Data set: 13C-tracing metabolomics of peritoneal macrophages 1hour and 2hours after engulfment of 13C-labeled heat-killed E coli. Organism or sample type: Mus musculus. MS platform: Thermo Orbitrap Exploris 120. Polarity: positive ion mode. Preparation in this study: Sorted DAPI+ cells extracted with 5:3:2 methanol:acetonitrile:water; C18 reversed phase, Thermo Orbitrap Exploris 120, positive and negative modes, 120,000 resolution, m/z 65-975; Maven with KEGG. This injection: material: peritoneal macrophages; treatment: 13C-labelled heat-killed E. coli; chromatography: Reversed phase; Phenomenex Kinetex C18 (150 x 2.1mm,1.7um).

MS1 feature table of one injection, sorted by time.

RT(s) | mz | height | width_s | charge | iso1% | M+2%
135 | 790.573 | 6.1e4 | 18 | - | - | -
135 | 616.960 | 5.7e4 | 3 | - | - | -
135 | 587.367 | 4.8e5 | 2 | 2 | 81 | -
135 | 838.633 | 1.8e5 | 56 | - | - | -
135 | 589.844 | 1.6e5 | 2 | 2 | 64 | -
135 | 238.217 | 1.4e5 | 2 | - | - | -
135 | 354.285 | 1.2e5 | 7 | - | - | -
135 | 750.624 | 8.9e4 | 20 | - | - | -
135 | 138.995 | 5.5e4 | 13 | - | - | -
135 | 318.240 | 4.9e4 | 5 | - | - | -
135 | 746.607 | 9.2e5 | 58 | - | - | -
135 | 565.353 | 6.9e5 | 2 | 2 | 60 | -
135 | 788.614 | 4.1e5 | 53 | 1 | 42 | -
135 | 744.591 | 3.9e5 | 30 | - | - | -
135 | 702.214 | 3.2e5 | 3 | 1 | 51 | -
135 | 545.818 | 2.2e5 | 2 | 2 | 63 | -
135 | 567.831 | 2.1e5 | 2 | 2 | 57 | -
135 | 81.619 | 2.0e5 | 43 | - | - | -
135 | 87.401 | 1.1e5 | 48 | - | - | -
135 | 320.256 | 8.4e4 | 5 | - | - | -
135 | 81.731 | 7.9e4 | 30 | - | - | -
135 | 774.635 | 7.6e4 | 22 | - | - | -
135 | 707.170 | 7.1e4 | 4 | - | - | -
135 | 785.086 | 6.7e4 | 24 | - | - | -
135 | 796.108 | 5.3e4 | 3 | - | - | -
136 | 720.591 | 7.2e5 | 59 | 1 | 44 | -
136 | 543.340 | 7.1e5 | 2 | 2 | 59 | -
136 | 772.623 | 2.2e5 | 58 | 1 | 50 | -
136 | 84.510 | 2.2e5 | 43 | - | - | -
136 | 771.610 | 2.1e5 | 37 | - | - | -
136 | 795.609 | 1.8e5 | 17 | - | - | -
136 | 792.588 | 1.6e5 | 39 | - | - | -
136 | 813.621 | 1.5e5 | 55 | - | - | -
136 | 820.623 | 1.2e5 | 19 | - | - | -
136 | 796.077 | 1.0e5 | 22 | 2 | 137 | -
136 | 816.589 | 9.5e4 | 18 | - | - | -
136 | 272.222 | 9.1e4 | 2 | - | - | -
136 | 772.078 | 8.5e4 | 20 | - | - | -
136 | 425.356 | 5.4e4 | 37 | - | - | -
136 | 296.258 | 5.3e4 | 6 | - | - | -
136 | 728.560 | 5.0e4 | 19 | - | - | -
136 | 593.442 | 7.4e5 | 4 | 2 | 71 | -
136 | 521.327 | 6.6e5 | 2 | 2 | 57 | -
136 | 407.183 | 5.6e5 | 2 | 1 | 23 | -
136 | 251.128 | 5.0e5 | 2 | 1 | 14 | -
136 | 385.201 | 1.3e5 | 2 | - | - | -
136 | 430.259 | 9.6e4 | 2 | - | - | -
136 | 333.146 | 9.1e4 | 2 | - | - | -
136 | 414.358 | 8.7e4 | 3 | - | - | -
136 | 90.008 | 8.3e4 | 2 | - | - | -
136 | 319.224 | 7.8e4 | 11 | - | - | -
136 | 477.301 | 7.4e4 | 2 | - | - | -
136 | 450.204 | 7.3e4 | 1 | - | - | -
136 | 809.085 | 6.1e4 | 6 | - | - | -
136 | 801.087 | 4.8e4 | 6 | 2 | 77 | -
136 | 840.641 | 4.5e4 | 4 | - | - | -
136 | 128.118 | 7.1e5 | 2 | - | - | -
136 | 126.103 | 6.4e5 | 4 | - | - | -
136 | 101.071 | 4.7e5 | 2 | - | - | -
136 | 87.092 | 4.6e5 | 4 | - | - | -
136 | 499.314 | 4.4e5 | 2 | 2 | 47 | -
136 | 111.092 | 4.3e5 | 4 | - | - | -
136 | 399.358 | 2.5e5 | 3 | 1 | 22 | -
136 | 421.340 | 1.7e5 | 3 | 1 | 30 | -
136 | 523.805 | 1.7e5 | 2 | 2 | 67 | -
136 | 99.092 | 1.5e5 | 3 | - | - | -
136 | 501.792 | 1.3e5 | 2 | 2 | 75 | -
136 | 115.050 | 1.3e5 | 2 | - | - | -
136 | 197.154 | 1.2e5 | 2 | - | - | -
136 | 311.164 | 9.6e4 | 3 | - | - | -
136 | 129.066 | 9.3e4 | 2 | - | - | -
136 | 433.177 | 7.5e4 | 1 | - | - | -
136 | 76.039 | 5.9e4 | 4 | - | - | -
136 | 775.577 | 5.1e4 | 36 | - | - | -
136 | 148.087 | 4.9e4 | 1 | - | - | -
136 | 209.013 | 4.6e4 | 7 | - | - | -
136 | 112.087 | 3.9e5 | 4 | - | - | -
136 | 155.129 | 2.1e5 | 3 | - | - | -
136 | 595.920 | 1.9e5 | 4 | 2 | 64 | -
136 | 113.108 | 1.6e5 | 3 | - | - | -
136 | 140.118 | 1.6e5 | 3 | - | - | -
136 | 194.140 | 1.4e5 | 5 | - | - | -
136 | 114.103 | 1.2e5 | 5 | - | - | -
136 | 142.134 | 8.3e4 | 4 | - | - | -
136 | 479.778 | 8.2e4 | 2 | - | - | -
136 | 131.082 | 8.0e4 | 11 | - | - | -
136 | 452.322 | 7.6e4 | 12 | - | - | -
136 | 101.108 | 6.9e4 | 5 | - | - | -
136 | 763.072 | 5.4e4 | 14 | - | - | -
136 | 171.160 | 4.6e4 | 1 | - | - | -
137 | 209.154 | 1.6e5 | 2 | - | - | -
137 | 419.183 | 9.8e4 | 2 | - | - | -
137 | 936.569 | 6.1e4 | 2 | 1 | 66 | -
137 | 99.056 | 8.1e5 | 1 | - | - | -
137 | 153.114 | 3.8e5 | 4 | - | - | -
137 | 163.098 | 3.0e5 | 2 | - | - | -
137 | 414.228 | 2.6e5 | 2 | 1 | 30 | -
137 | 123.079 | 1.9e5 | 3 | - | - | -
137 | 169.145 | 1.7e5 | 7 | - | - | -
137 | 179.093 | 1.4e5 | 3 | - | - | -
